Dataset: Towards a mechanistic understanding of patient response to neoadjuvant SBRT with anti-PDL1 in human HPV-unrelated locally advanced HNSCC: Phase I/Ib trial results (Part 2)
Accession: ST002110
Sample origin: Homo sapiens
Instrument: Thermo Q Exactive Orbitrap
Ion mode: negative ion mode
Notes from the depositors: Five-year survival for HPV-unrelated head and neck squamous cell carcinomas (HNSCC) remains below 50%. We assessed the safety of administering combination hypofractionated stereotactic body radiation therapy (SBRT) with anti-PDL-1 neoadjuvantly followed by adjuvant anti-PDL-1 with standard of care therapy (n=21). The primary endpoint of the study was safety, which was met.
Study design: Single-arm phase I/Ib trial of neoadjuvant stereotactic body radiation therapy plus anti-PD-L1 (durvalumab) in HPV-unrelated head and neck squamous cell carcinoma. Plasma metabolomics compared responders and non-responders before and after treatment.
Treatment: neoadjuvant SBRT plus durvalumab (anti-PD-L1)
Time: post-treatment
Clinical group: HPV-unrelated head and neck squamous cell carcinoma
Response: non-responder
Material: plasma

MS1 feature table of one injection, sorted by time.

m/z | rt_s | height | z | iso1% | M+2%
245.176 | 112 | 1.4e4 | - | - | -
341.197 | 112 | 1.3e4 | - | - | -
604.362 | 112 | 1.3e4 | - | - | -
277.145 | 112 | 1.3e4 | - | - | -
389.274 | 112 | 1.2e4 | - | - | -
305.032 | 112 | 1.1e4 | - | - | -
259.191 | 112 | 1.1e4 | - | - | -
238.144 | 112 | 8.2e3 | - | - | -
225.061 | 112 | 1.3e5 | - | - | -
211.046 | 112 | 7.5e4 | - | - | -
222.120 | 112 | 4.7e4 | - | - | -
295.086 | 112 | 3.1e4 | - | - | -
299.186 | 112 | 2.5e4 | - | - | -
153.867 | 112 | 2.0e4 | - | - | -
313.114 | 112 | 1.9e4 | - | - | -
92.926 | 112 | 1.8e4 | - | - | -
158.911 | 112 | 1.5e4 | - | - | -
205.106 | 112 | 1.4e4 | - | - | -
94.924 | 112 | 1.4e4 | - | - | -
160.910 | 112 | 1.4e4 | - | - | -
857.675 | 112 | 1.4e4 | - | - | -
158.071 | 112 | 1.2e4 | - | - | -
349.203 | 112 | 1.2e4 | - | - | -
155.864 | 112 | 1.2e4 | - | - | -
103.002 | 112 | 1.1e4 | - | - | -
405.268 | 112 | 1.1e4 | - | - | -
281.248 | 112 | 1.0e4 | - | - | -
380.257 | 112 | 9.8e3 | - | - | -
125.054 | 112 | 9.2e3 | - | - | -
157.061 | 112 | 8.2e3 | - | - | -
158.955 | 112 | 7.4e3 | - | - | -
117.927 | 113 | 1.0e5 | - | - | -
182.988 | 113 | 8.6e4 | - | - | -
253.144 | 113 | 4.8e4 | - | - | -
115.919 | 113 | 3.7e4 | - | - | -
197.807 | 113 | 3.4e4 | - | - | -
169.122 | 113 | 2.6e4 | - | - | -
195.810 | 113 | 2.4e4 | - | - | -
208.104 | 113 | 1.7e4 | - | - | -
209.118 | 113 | 1.7e4 | - | - | -
199.804 | 113 | 1.6e4 | - | - | -
115.002 | 113 | 1.6e4 | - | - | -
251.113 | 113 | 1.4e4 | - | - | -
196.842 | 113 | 1.3e4 | - | - | -
301.202 | 113 | 1.3e4 | - | - | -
164.082 | 113 | 1.2e4 | - | - | -
508.339 | 113 | 9.8e3 | - | - | -
278.153 | 113 | 7.6e4 | - | - | -
507.223 | 113 | 5.9e4 | - | - | -
254.176 | 113 | 5.8e4 | - | - | -
297.119 | 113 | 4.7e4 | - | - | -
558.333 | 113 | 3.3e4 | - | - | -
223.028 | 113 | 3.1e4 | - | - | -
227.165 | 113 | 2.6e4 | - | - | -
225.149 | 113 | 2.5e4 | - | - | -
273.075 | 113 | 1.5e4 | - | - | -
226.144 | 113 | 1.3e4 | - | - | -
325.166 | 114 | 3.3e4 | - | - | -
329.233 | 114 | 2.6e4 | - | - | -
407.207 | 114 | 1.2e5 | - | - | -
263.129 | 114 | 1.1e5 | - | - | -
421.223 | 114 | 6.6e4 | - | - | -
392.976 | 114 | 2.1e4 | - | - | -
351.203 | 115 | 1.7e5 | 1 | 19 | -
240.160 | 115 | 1.6e5 | 1 | 14 | -
566.346 | 115 | 1.4e5 | 1 | 29 | -
747.566 | 115 | 1.2e5 | 1 | 43 | 13
138.018 | 115 | 1.1e5 | - | - | -
580.362 | 115 | 1.1e5 | 1 | 32 | -
802.561 | 115 | 9.2e4 | 1 | 45 | -
761.582 | 115 | 8.4e4 | 1 | 45 | 13
201.149 | 115 | 7.9e4 | - | - | -
804.576 | 115 | 5.8e4 | 1 | 44 | 15
453.271 | 115 | 5.6e4 | 1 | 29 | -
135.944 | 115 | 5.3e4 | - | - | -
283.264 | 115 | 5.2e4 | 1 | 20 | -
315.181 | 115 | 5.2e4 | - | - | -
830.592 | 115 | 4.6e4 | - | - | -
826.560 | 115 | 4.5e4 | 1 | 63 | -
818.591 | 115 | 4.1e4 | 1 | 50 | -
840.576 | 115 | 3.5e4 | - | - | -
817.579 | 115 | 3.0e4 | - | - | -
137.939 | 115 | 2.9e4 | - | - | -
197.117 | 115 | 2.8e4 | - | - | -
269.176 | 115 | 2.5e4 | - | - | -
199.169 | 115 | 2.5e4 | - | - | -
156.065 | 115 | 2.4e4 | - | - | -
429.180 | 115 | 2.3e4 | - | - | -
868.606 | 115 | 1.6e4 | - | - | -
407.265 | 115 | 1.5e4 | - | - | -
843.594 | 115 | 1.5e4 | - | - | -
737.538 | 115 | 1.3e4 | - | - | -
371.138 | 115 | 1.3e4 | - | - | -
759.566 | 115 | 1.3e4 | - | - | -
845.609 | 115 | 1.2e4 | - | - | -
871.690 | 115 | 1.2e4 | - | - | -
311.117 | 115 | 1.1e4 | - | - | -
800.545 | 115 | 1.1e4 | 1 | 70 | -
119.016 | 115 | 1.0e4 | - | - | -
293.140 | 115 | 1.0e4 | - | - | -
